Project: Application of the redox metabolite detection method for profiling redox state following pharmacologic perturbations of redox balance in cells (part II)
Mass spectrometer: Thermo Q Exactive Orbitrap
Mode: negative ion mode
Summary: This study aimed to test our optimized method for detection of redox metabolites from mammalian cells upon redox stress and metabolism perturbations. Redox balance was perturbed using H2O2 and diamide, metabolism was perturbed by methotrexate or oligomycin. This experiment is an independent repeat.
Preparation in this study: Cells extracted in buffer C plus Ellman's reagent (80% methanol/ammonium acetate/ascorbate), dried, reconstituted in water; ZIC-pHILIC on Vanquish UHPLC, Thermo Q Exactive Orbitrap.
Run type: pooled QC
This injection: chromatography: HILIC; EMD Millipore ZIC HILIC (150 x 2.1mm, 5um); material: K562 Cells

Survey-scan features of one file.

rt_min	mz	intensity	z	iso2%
3.03	228.932	3.3e5	-	-
3.18	116.929	1.1e6	-	-
3.18	128.035	4.9e5	1	-
3.20	353.050	2.8e6	1	4
3.21	458.910	1.7e6	1	19
3.21	81.046	6.5e5	-	-
3.25	147.020	2.6e5	-	-
3.29	188.939	4.4e5	-	-
3.32	166.054	1.6e6	-	-
3.32	222.982	1.2e6	-	-
3.32	365.975	7.0e5	1	2
3.32	307.960	2.6e5	-	-
3.36	94.981	1.6e6	-	-
3.39	152.989	2.9e6	-	-
3.43	110.991	8.0e5	-	-
3.43	446.972	5.1e5	1	-
3.43	322.908	3.0e5	1	-
3.47	307.113	4.0e5	-	-
3.49	410.961	1.0e6	1	12
3.50	94.981	1.7e6	-	-
3.54	166.054	1.4e6	-	-
3.54	448.919	1.3e6	-	-
3.54	81.046	7.6e5	-	-
3.54	136.004	4.4e5	-	-
3.54	404.930	4.0e5	1	-
3.54	426.962	3.9e5	-	-
3.54	128.964	2.8e5	-	-
3.56	382.948	4.4e5	-	-
3.57	426.938	9.0e7	1	12
3.57	154.963	6.4e6	1	3
3.57	292.965	2.8e6	1	17
3.57	126.968	2.5e6	-	-
3.57	338.958	1.8e6	1	13
3.57	526.862	1.2e6	1	16
3.57	289.954	5.6e5	1	-
3.57	876.869	5.6e5	1	36
3.57	142.963	4.6e5	-	-
3.59	488.912	4.0e5	-	-
3.61	184.961	1.8e7	1	9
3.61	228.951	4.6e6	1	9
3.61	426.907	6.8e5	-	-
3.61	430.928	5.0e5	1	-
3.61	426.914	4.9e5	-	-
3.61	168.067	4.5e5	-	-
3.61	291.957	4.0e5	-	-
3.61	123.009	4.0e5	-	-
3.61	82.996	4.0e5	-	-
3.61	854.887	3.9e5	-	-
3.65	156.959	6.7e5	-	-
3.72	138.986	2.5e6	-	-
3.72	73.029	4.9e5	-	-
3.75	844.897	5.5e5	-	-
3.75	135.971	3.4e5	-	-
3.75	823.917	2.8e5	-	-
3.75	456.940	2.5e5	-	-
3.79	494.891	2.8e6	-	-
3.79	94.981	1.9e6	-	-
3.79	289.102	5.4e5	-	-
3.82	834.905	6.2e5	-	-
3.86	812.924	3.4e6	1	25
3.86	372.958	3.1e5	-	-
3.86	417.951	2.9e5	-	-
3.90	495.892	9.2e5	-	-
3.93	152.989	7.6e7	-	-
3.93	277.995	1.6e6	-	-
3.97	262.989	1.4e6	-	-
3.97	164.989	1.2e6	-	-
3.97	106.996	9.9e5	-	-
3.97	229.016	7.9e5	-	-
3.97	258.007	7.9e5	-	-
4.00	258.091	1.5e6	-	-
4.00	226.009	1.3e6	-	-
4.04	153.993	8.2e6	-	-
4.04	154.985	5.8e6	-	-
4.04	171.988	2.5e6	-	-
4.07	303.975	2.7e7	-	-
4.07	110.991	2.2e7	-	-
4.07	230.990	2.1e7	-	-
4.07	261.980	1.4e7	1	-
4.07	213.992	7.4e6	-	-
4.07	198.990	4.1e6	-	-
4.07	275.972	3.8e6	-	-
4.07	123.994	2.2e6	-	-
4.07	416.948	2.1e6	-	-
4.07	139.985	1.8e6	-	-
4.07	134.007	1.7e6	-	-
4.07	257.936	1.6e6	-	-
4.07	258.095	1.6e6	-	-
4.07	225.997	1.5e6	-	-
4.07	87.996	1.1e6	-	-
4.07	301.011	1.0e6	-	-
4.07	124.987	1.0e6	-	-
4.09	242.982	8.6e6	1	-
4.09	261.523	7.4e5	-	-
4.11	275.980	3.6e7	1	-
4.11	257.996	1.5e7	-	-
4.11	260.992	1.2e7	1	-
4.11	394.993	1.2e7	-	-
4.11	257.993	1.1e7	-	-
4.11	394.987	7.3e6	-	-
4.11	276.988	5.0e6	-	-
4.11	215.995	3.9e6	-	-
4.11	217.987	3.4e6	-	-
4.11	394.931	3.3e6	-	-
4.11	171.015	3.0e6	-	-
4.11	398.956	3.0e6	-	-
4.11	232.986	2.8e6	-	-
4.11	201.992	2.7e6	-	-
4.11	245.982	2.6e6	-	-
4.11	151.981	2.6e6	-	-
4.11	159.985	2.4e6	-	-
4.11	229.959	2.1e6	-	-
4.11	228.979	2.0e6	-	-
4.11	256.974	2.0e6	-	-
4.11	321.985	1.9e6	-	-
4.11	395.008	1.9e6	-	-
4.11	394.924	1.8e6	-	-
4.11	232.993	1.8e6	-	-
4.11	94.996	1.7e6	-	-
4.11	212.984	1.2e6	-	-
4.11	229.016	1.2e6	-	-
4.13	306.986	1.5e8	1	10
4.13	261.531	9.0e5	-	-
4.14	257.982	1.8e9	1	9
4.14	394.966	1.6e9	1	8
4.14	138.986	2.4e8	1	4
4.14	152.989	1.3e8	-	-
4.14	790.942	1.2e8	1	24
4.14	153.997	6.1e7	1	-
4.14	197.987	6.1e7	-	-
4.14	169.992	6.0e7	1	-
4.14	350.976	3.6e7	1	9
4.14	122.991	3.3e7	-	-
4.14	196.979	2.1e7	-	-
4.14	199.010	1.1e7	1	-
4.14	138.020	8.2e6	-	-
4.14	107.991	8.2e6	-	-
4.14	233.982	5.6e6	1	-
4.14	124.994	5.5e6	-	-
4.14	205.987	5.5e6	-	-
4.14	304.978	5.0e6	-	-
4.14	216.979	4.4e6	-	-
4.14	230.982	4.2e6	-	-
4.14	87.885	4.1e6	-	-
4.14	135.986	3.3e6	-	-
4.14	87.883	3.0e6	-	-
4.14	98.743	2.8e6	-	-
4.14	162.002	2.6e6	-	-
4.14	214.987	2.5e6	-	-
4.14	201.002	2.4e6	-	-
4.14	174.002	1.8e6	-	-
4.14	259.970	1.8e6	-	-
4.14	394.756	1.6e6	-	-
4.14	228.996	1.5e6	-	-
4.16	229.987	1.9e8	-	-
4.16	273.976	3.4e7	1	-
4.16	231.982	1.7e7	-	-
4.16	228.013	7.8e6	-	-
4.16	261.973	3.4e6	-	-
4.18	231.990	1.8e7	-	-
4.18	200.018	1.4e7	1	-
4.18	257.967	1.3e7	-	-
4.18	227.005	1.2e7	1	-
4.18	232.974	1.2e7	1	10
4.18	258.000	6.0e6	-	-
4.18	172.023	5.3e6	-	-
4.18	203.995	4.6e6	-	-
4.18	395.000	4.0e6	-	-
4.18	257.963	3.8e6	-	-
4.18	204.979	3.4e6	-	-
4.18	198.002	2.2e6	-	-
4.18	168.984	1.7e6	-	-
4.20	262.983	1.2e6	-	-
4.22	244.974	5.0e6	-	-
4.22	199.983	3.1e6	-	-
4.22	277.975	3.1e6	-	-
4.22	155.993	2.9e6	-	-
4.22	305.970	2.1e6	-	-
4.22	277.995	7.4e5	-	-
4.22	286.971	6.8e5	-	-
4.25	197.481	2.7e6	-	-
4.25	226.009	1.1e6	-	-
4.25	257.935	9.6e5	-	-
4.25	394.876	6.9e5	-	-
4.29	395.180	8.4e5	-	-
4.29	395.015	7.2e5	-	-
4.29	311.169	6.8e5	-	-
4.29	257.873	5.7e5	-	-
4.29	257.869	5.2e5	-	-
4.32	87.009	1.5e6	-	-
4.32	325.185	7.7e5	-	-
4.32	227.202	4.2e5	-	-
4.36	218.104	7.6e6	-	-
4.36	281.249	1.4e6	-	-
4.36	228.127	1.0e6	1	-
4.36	495.893	7.3e5	-	-
4.39	813.927	9.8e5	-	-
4.39	73.029	5.9e5	-	-
4.39	199.171	4.9e5	-	-
4.39	129.092	3.4e5	-	-
